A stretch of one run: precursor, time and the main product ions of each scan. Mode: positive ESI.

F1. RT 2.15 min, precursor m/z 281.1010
mz,intensity
100.0212,13
101.0214,7
136.0747,13
146.0272,100
146.0953,3
187.0960,10
211.9308,10
245.2256,10
264.2228,5

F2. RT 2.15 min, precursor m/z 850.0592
mz,intensity
193.9967,7
210.0762,7
228.0777,7
295.0997,7
319.9362,7
328.9747,8
338.7068,9
431.9294,7
540.7314,7
542.9633,7
543.9570,8
761.6698,11
778.9276,9
807.9864,100
809.0018,18
823.3929,7
831.3802,7
850.0579,33

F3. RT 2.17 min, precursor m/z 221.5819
mz,intensity
102.0516,13
102.0640,10
106.0458,13
121.0413,13
130.0488,24
147.1205,8
148.0526,100
149.0679,12
167.1127,9
171.0774,11
176.0554,43
177.0156,7
177.0625,25
178.0764,14
189.0581,6

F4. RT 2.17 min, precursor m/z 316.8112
mz,intensity
99.0411,12
102.0925,36
110.0658,30
115.0439,17
140.0771,12
160.0437,68
162.0417,14
165.0672,16
176.0696,14
176.0891,34
198.1074,13
204.1021,15
217.0612,20
219.9395,10
221.1204,24
263.1484,100
279.1244,10
291.0771,17

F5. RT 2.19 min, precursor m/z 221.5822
mz,intensity
81.0722,4
106.0507,3
108.0572,4
111.0758,3
120.0460,13
121.0483,5
130.0508,46
131.0541,5
133.0998,3
148.0536,100
149.0533,3
150.1081,2
154.1225,4
176.0578,24
177.0667,14
188.8640,2
195.0612,3
204.1478,3

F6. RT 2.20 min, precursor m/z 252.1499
mz,intensity
95.0563,9
101.0576,6
111.0433,14
129.0564,9
133.0487,7
155.0723,36
173.0828,63
174.0865,11
175.0925,7
200.1228,10
217.1092,100
217.1716,11
218.1081,15
235.1000,14
235.1184,16
237.1206,8
239.0221,9
246.9664,6

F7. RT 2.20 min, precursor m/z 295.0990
mz,intensity
97.1009,21
173.0838,28
176.0575,51
181.9579,14
202.1039,19
204.9915,23
221.1259,17
225.1200,22
250.9235,27
295.1001,100

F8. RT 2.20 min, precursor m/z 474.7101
mz,intensity
160.0419,100
161.0497,12
176.0715,21
204.0961,25
217.0670,26
221.1243,39
246.1243,22
263.1474,74
264.1498,20
335.1090,31
351.1515,16
364.1609,14
386.1916,17
395.1869,19
458.6891,27
459.1921,30
459.6919,15
465.7097,14

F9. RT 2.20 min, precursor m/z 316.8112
mz,intensity
85.0285,10
115.0441,18
120.0483,12
120.0807,11
125.0716,10
160.0451,84
176.0910,27
203.1163,11
204.0983,38
217.0613,15
218.0749,11
221.1234,10
222.0478,13
246.1266,11
257.1096,10
263.1468,100
264.1547,17
292.1424,14

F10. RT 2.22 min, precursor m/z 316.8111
mz,intensity
99.0403,21
130.0548,22
143.0968,25
148.0702,25
160.0467,100
161.0366,24
164.0691,21
168.0045,28
168.0836,24
175.0121,26
176.0920,44
179.1057,29
204.0988,62
220.0376,38
221.1230,21
246.1231,71
263.1437,64
291.1490,24

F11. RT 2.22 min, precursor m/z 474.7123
mz,intensity
116.0721,33
152.0725,21
160.0430,100
176.0671,21
186.0824,29
202.1040,21
203.1165,23
221.1368,22
246.1227,50
263.1479,61
278.0324,31
335.1021,55
365.1709,21
398.2001,29
422.1843,24
439.2352,34
458.6943,62
471.9165,44

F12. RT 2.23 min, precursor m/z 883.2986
mz,intensity
176.0618,9
295.0924,100
296.1000,25
384.1754,3
442.1420,37
443.1407,4
455.2753,5
505.2358,4
539.9802,4
582.2616,3
593.9774,3
603.0551,3
622.0364,3
629.1316,3
669.3827,3
835.4569,3
843.9949,5
883.2954,30

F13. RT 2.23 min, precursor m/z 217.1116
mz,intensity
144.0820,35
155.0790,48
155.1115,34
156.0678,32
173.0832,100
183.0982,28
199.0192,27

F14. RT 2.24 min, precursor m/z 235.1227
mz,intensity
101.0631,33
107.0733,8
111.0433,17
113.9705,11
119.0890,12
129.0630,10
130.0862,9
132.9783,9
147.0658,9
155.0708,8
173.0410,10
173.0834,80
174.0827,7
217.1085,100
218.0842,7
218.1138,26
218.1452,7
218.9588,15

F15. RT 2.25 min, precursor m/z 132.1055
mz,intensity
86.0984,70
113.9653,26
132.1036,100

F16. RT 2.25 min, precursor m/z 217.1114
mz,intensity
99.0495,10
111.0427,13
155.0651,38
173.0869,29
174.1386,4
199.0879,3
199.1403,10
200.0986,14
217.1082,100

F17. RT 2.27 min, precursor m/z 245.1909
mz,intensity
86.1004,100
104.9003,6
109.0647,33
123.0891,24
159.0442,28
192.1391,29
226.1852,26

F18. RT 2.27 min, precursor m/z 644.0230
mz,intensity
159.9958,10
176.0913,44
194.1051,36
200.0762,39
256.1297,46
257.0988,100
271.0316,44
290.9548,44
315.2810,26
317.3842,25
368.9711,37
461.6739,15
531.1648,10
567.2579,75
571.6569,36
580.2567,32

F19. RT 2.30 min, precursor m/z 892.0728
mz,intensity
156.0149,13
225.9313,5
232.9825,5
271.0316,58
272.0363,10
273.0288,26
307.9578,6
309.9449,6
325.0645,8
336.9543,5
415.9647,7
446.2401,7
475.9751,6
540.0084,7
541.0010,6
558.0181,9
622.0317,100
623.0308,26

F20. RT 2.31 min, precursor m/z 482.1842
mz,intensity
84.0467,6
132.0665,6
144.0659,10
162.0774,100
163.0833,6
170.0822,5
204.1023,6
217.0695,7
221.1280,21
247.1046,16
305.1071,10
306.1152,5
317.1712,5
376.1639,8
396.1859,14
397.1885,8
477.2447,7
482.1837,27

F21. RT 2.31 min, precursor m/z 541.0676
mz,intensity
129.1038,3
156.0133,25
157.0172,3
158.0229,3
215.0775,3
247.1008,3
271.0307,100
272.0323,13
273.0274,7
290.9339,3
293.0241,3
314.2694,3
361.9669,3
407.1757,4
408.8148,3
425.2391,3
427.9633,3
459.0479,3

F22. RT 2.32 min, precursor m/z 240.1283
mz,intensity
136.0673,3
166.0859,32
194.1192,100
195.1171,25
222.0210,15
222.1138,13

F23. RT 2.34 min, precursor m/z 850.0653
mz,intensity
156.0101,12
175.9890,10
261.1612,9
271.0315,13
423.2397,10
431.9444,9
452.9597,8
471.9603,9
514.8878,9
554.6202,14
635.9713,8
675.9858,26
733.3790,12
807.9968,100
808.9851,27
809.0371,17
809.9928,9
850.0676,31

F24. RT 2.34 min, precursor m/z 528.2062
mz,intensity
110.0625,15
111.0702,14
114.0356,10
140.0721,100
162.0438,11
176.0912,20
194.1005,69
195.1053,10
217.0688,14
237.0422,11
271.0317,21
335.0927,11
351.1627,79
369.1682,28
495.0574,18
510.1942,16
512.1960,14
528.2074,20

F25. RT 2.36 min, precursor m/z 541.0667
mz,intensity
108.0463,4
142.0718,3
156.0159,28
157.0145,4
158.0166,5
161.0437,3
177.9661,4
179.1122,2
265.0556,3
271.0321,100
272.0355,12
273.0253,16
286.0660,3
293.0177,3
330.0461,3
368.1688,4
519.7897,3
526.8966,3

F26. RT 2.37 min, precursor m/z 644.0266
mz,intensity
176.0746,78
220.0443,52
260.1073,51
263.1353,65
273.0315,64
276.1223,75
312.1331,100
326.9994,86
365.8894,61
373.4417,16
421.7192,73
477.8923,72
479.6566,52
603.9463,41
605.6968,13
641.2988,41

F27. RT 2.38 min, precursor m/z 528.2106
mz,intensity
86.0636,16
110.0611,20
140.0735,100
160.0464,45
176.0739,43
194.1065,88
217.0609,17
271.0363,16
333.1458,28
334.1442,25
335.1172,21
351.1550,84
352.1654,22
369.1622,31
370.1768,18
492.1788,14
510.1811,28
528.2036,20

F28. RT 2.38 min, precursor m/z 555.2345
mz,intensity
100.0980,19
130.0508,23
136.0721,18
177.0736,25
179.1018,39
204.1015,41
221.1216,27
247.1025,100
248.1116,19
255.1041,24
359.2084,21
376.1636,38
396.1882,34
397.1881,19
489.2524,21
510.2094,22
512.2340,25
555.2307,84

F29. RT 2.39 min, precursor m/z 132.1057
mz,intensity
86.0958,38
113.9685,22
132.1053,100

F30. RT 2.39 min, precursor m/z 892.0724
mz,intensity
156.0113,10
204.0880,5
229.9245,6
271.0295,66
272.0216,6
273.0273,7
291.9302,5
328.1685,6
475.9868,5
535.7233,5
539.9855,6
540.0084,7
558.0333,5
622.0319,100
623.0247,10
624.0226,6
698.1367,5
864.1982,5

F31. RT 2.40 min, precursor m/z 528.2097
mz,intensity
110.0648,7
140.0724,100
142.0750,7
160.0451,16
176.0688,14
176.0932,16
194.1010,50
217.0641,23
246.0955,7
271.0284,8
333.1421,17
335.1103,14
343.1367,8
351.1528,72
352.1575,13
369.1655,38
383.1858,7
510.2051,20

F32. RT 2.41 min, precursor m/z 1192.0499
mz,intensity
156.0130,16
271.0315,100
272.0370,15
273.0330,6
293.0083,5
464.8898,3
540.7199,3
622.7997,2
681.7570,2
811.5043,2
816.8314,2
820.1812,2
922.0048,7
922.0513,9
922.9833,2
923.0696,2
963.1617,2
1157.2944,4

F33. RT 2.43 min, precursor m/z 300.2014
mz,intensity
97.0672,44
107.0889,40
123.1156,84
177.0561,11
186.0937,44
204.1031,100
206.9680,79
260.1975,55
262.9057,73
263.1533,66
264.8552,23
298.1763,24

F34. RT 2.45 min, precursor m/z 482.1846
mz,intensity
91.0406,24
132.0177,15
162.0804,100
163.0781,55
215.8847,9
221.1228,33
247.0934,23
284.8636,4
288.1301,25
296.0949,16
302.9403,13
304.0001,15
364.8988,26
369.9517,34
371.0913,14
396.1850,20
397.2064,20
443.7852,6

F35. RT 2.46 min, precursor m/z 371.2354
mz,intensity
89.0613,24
123.1134,24
133.0868,37
134.0901,24
162.0380,21
177.1095,24
191.9574,19
221.1343,27
259.1134,27
267.1350,20
279.1124,18
292.8892,35
312.1806,20
334.0437,14
351.8830,22
354.9977,16
355.2030,20
371.2318,100

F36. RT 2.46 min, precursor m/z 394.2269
mz,intensity
97.0617,57
110.0759,96
117.0920,100
149.0182,68
167.1023,47
172.1071,53
185.1060,48
239.0934,60
272.1240,54
305.0256,49
343.1576,53
347.1938,63
361.1422,86
371.0742,62

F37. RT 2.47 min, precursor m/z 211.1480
mz,intensity
109.1004,15
133.1005,8
166.0935,10
183.1542,30
194.1017,5
211.1474,100

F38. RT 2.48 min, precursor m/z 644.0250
mz,intensity
86.1004,34
110.0602,30
136.0798,27
208.0693,22
217.0773,28
235.1198,23
271.1106,25
298.0646,21
299.1667,27
368.1938,22
387.1768,30
414.7751,20
533.3195,27
557.7522,25
612.6155,100
612.6854,29
619.9318,32
620.2753,31

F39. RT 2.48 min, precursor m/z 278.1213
mz,intensity
114.0378,16
117.0673,7
120.0790,15
121.0822,10
126.0601,9
139.1061,7
147.1140,10
157.0600,7
160.0395,100
160.0795,9
166.0818,8
169.0991,8
171.1263,12
179.1016,23
186.0854,18
204.0967,10
221.1223,29
247.1031,24

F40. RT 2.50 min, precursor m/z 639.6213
mz,intensity
136.0792,32
143.1205,7
147.0815,7
189.0863,18
217.0805,25
221.0834,8
231.0625,12
233.0986,9
251.1054,14
282.6966,7
370.1366,7
496.7410,9
540.1921,8
612.6219,39
612.8707,8
612.9538,100
613.2919,35
613.9605,13

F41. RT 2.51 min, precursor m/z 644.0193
mz,intensity
189.0937,61
233.1010,79
251.0914,59
385.0257,77
401.9326,60
436.2518,56
437.9734,66
496.1995,54
510.1404,54
596.7928,54
612.6324,77
612.9879,81
613.3075,70
613.6244,100
613.9515,52
619.6466,51
620.2587,53
620.6182,87

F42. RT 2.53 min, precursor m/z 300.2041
mz,intensity
135.1123,17
159.0568,20
162.0862,12
174.0499,15
176.0947,11
193.1353,18
193.1550,9
202.1096,15
203.8853,4
203.9813,12
216.1283,19
221.1205,14
240.2100,12
257.2606,18
281.8826,6
283.1469,11
284.1923,15
300.2016,100

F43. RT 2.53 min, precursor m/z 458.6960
mz,intensity
142.1362,6
158.0757,22
176.0936,100
177.0933,11
184.0558,17
227.0797,20
245.0533,15
246.1229,27
263.1582,39
291.1443,24
343.7861,13
417.7151,15
432.9612,15
438.8109,16
438.9616,17
440.8578,16
443.2358,20

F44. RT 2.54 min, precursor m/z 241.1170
mz,intensity
84.0848,13
91.0562,9
114.0380,24
129.1085,5
130.0915,13
147.1148,30
158.0882,5
160.0443,100
161.0403,7
182.0936,6
191.0896,6
204.1386,6
210.0117,5
217.0599,10
218.1110,12
220.0365,10
221.0439,6
241.1193,6

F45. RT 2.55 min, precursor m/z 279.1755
mz,intensity
84.0390,7
93.0362,8
109.0618,8
120.0816,100
124.0444,11
132.1068,10
149.0276,11
149.0484,8
171.1281,7
185.0019,7
202.1298,8
212.1652,8
216.1309,11
233.1621,8
233.9347,6
237.1018,9
255.0251,11
274.9992,9

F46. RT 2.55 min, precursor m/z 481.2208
mz,intensity
88.0416,12
114.0334,14
116.0728,10
147.1098,29
160.0439,11
168.0896,17
188.0711,17
196.0987,12
201.0422,11
202.0275,10
205.1340,10
217.0735,10
221.1245,9
322.1768,48
382.8734,14
463.1833,8
468.1659,14
481.2152,100

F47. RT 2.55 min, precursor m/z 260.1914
mz,intensity
76.0772,48
127.0789,47
147.1140,50
160.0408,46
179.0506,24
201.1079,100
209.1219,39

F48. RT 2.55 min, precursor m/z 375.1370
mz,intensity
195.0355,96
211.0771,53
243.0801,55
261.0851,52
262.8941,100
267.0400,100
328.0361,72
352.8846,42
357.1132,68
367.1594,43
373.2269,37

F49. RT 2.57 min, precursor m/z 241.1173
mz,intensity
84.0806,11
91.0573,10
114.0393,9
115.0215,5
119.0518,7
130.0873,23
141.0988,7
147.1133,33
148.1155,5
160.0421,100
161.0458,9
162.0432,5
176.0683,6
202.0428,5
204.1306,10
217.0626,9
218.0620,5
220.0488,5

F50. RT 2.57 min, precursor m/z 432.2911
mz,intensity
133.0863,22
177.1105,17
221.1355,10
265.0864,5
265.1658,5
292.1046,5
309.1762,4
328.1995,10
329.2041,5
340.1451,5
356.1317,4
371.2292,4
392.9594,4
413.9160,3
415.2501,100
416.2548,29
416.3081,5
417.2469,4

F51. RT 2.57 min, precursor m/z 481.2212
mz,intensity
84.0839,18
141.1041,17
147.1128,100
160.0396,80
174.0586,20
176.0687,15
176.0961,16
177.0771,21
217.0643,47
220.0439,16
221.0506,21
242.1092,20
271.0250,16
302.1555,16
322.1771,90
323.1753,45
336.1437,19
437.1406,25

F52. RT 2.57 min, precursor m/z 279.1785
mz,intensity
86.0987,100
87.1017,33
115.9636,18
120.0803,53
148.9695,34
166.0903,68
171.1289,41
179.1053,36
207.8350,6
217.1269,42
221.1218,36
231.9262,28
234.1557,21
258.1626,18

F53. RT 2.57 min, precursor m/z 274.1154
mz,intensity
95.0623,98
139.0727,85
158.9749,100
167.1130,87
167.1449,59
172.9869,86
179.1753,82
201.0942,55
228.0862,94
228.1096,45
236.9445,62
239.1190,60
256.1223,88
256.9730,38
272.1885,88

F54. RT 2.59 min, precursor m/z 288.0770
mz,intensity
91.0575,13
108.0464,5
114.0382,19
122.0301,5
151.9849,25
153.9992,5
156.0114,12
158.0098,5
160.0450,100
161.0447,10
162.0400,6
176.0720,14
177.0349,10
195.0356,6
217.0656,18
241.0308,44
242.0364,5
243.0300,7

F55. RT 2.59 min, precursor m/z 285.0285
mz,intensity
79.0232,5
92.0516,13
108.0440,33
110.0596,13
130.0223,10
147.0841,5
155.9671,5
156.0119,100
156.8174,6
160.0401,6
175.0835,2
184.0762,4
223.1365,5
225.9700,5
233.1170,7
233.1523,3
266.9836,6
267.9871,10

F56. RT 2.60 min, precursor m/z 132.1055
mz,intensity
86.0894,40
86.1028,80
87.0959,26
132.1035,100

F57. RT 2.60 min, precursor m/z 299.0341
mz,intensity
106.9967,50
120.0498,62
159.0637,26
168.0930,50
180.0248,62
184.0054,52
184.0837,100
185.0114,73
202.1059,38
237.0132,55
240.1001,35
274.9435,54
279.2380,63
296.9984,31
297.0989,34

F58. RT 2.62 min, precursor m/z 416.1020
mz,intensity
122.0258,23
160.0415,51
176.0673,16
179.0620,18
195.0221,28
214.9872,19
239.0916,20
240.0942,32
240.1965,21
241.0316,56
242.0305,15
251.1291,28
265.1317,25
269.0043,14
297.0919,25
374.0744,20
391.0743,19
416.1019,100

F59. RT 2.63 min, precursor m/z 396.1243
mz,intensity
111.0478,13
151.9865,9
155.0715,14
160.0446,28
173.0842,54
174.0876,10
176.0716,17
178.0056,8
203.0831,13
217.0686,31
217.1096,100
218.1109,22
220.0437,16
241.0338,52
243.0266,9
295.0878,10
297.0912,10
335.1104,11

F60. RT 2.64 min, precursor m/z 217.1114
mz,intensity
89.0586,3
99.0814,2
101.0587,3
107.0740,2
111.0481,16
112.0481,4
113.0659,1
129.0535,2
155.0708,15
156.0707,2
173.0815,44
174.0857,2
199.1002,2
217.1091,100

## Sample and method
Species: Homo sapiens
MS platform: maXis
Preparation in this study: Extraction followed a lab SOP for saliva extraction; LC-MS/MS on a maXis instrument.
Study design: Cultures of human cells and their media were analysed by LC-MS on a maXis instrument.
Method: maXis
Material: cell culture
Title: Human cell cultures
Accession: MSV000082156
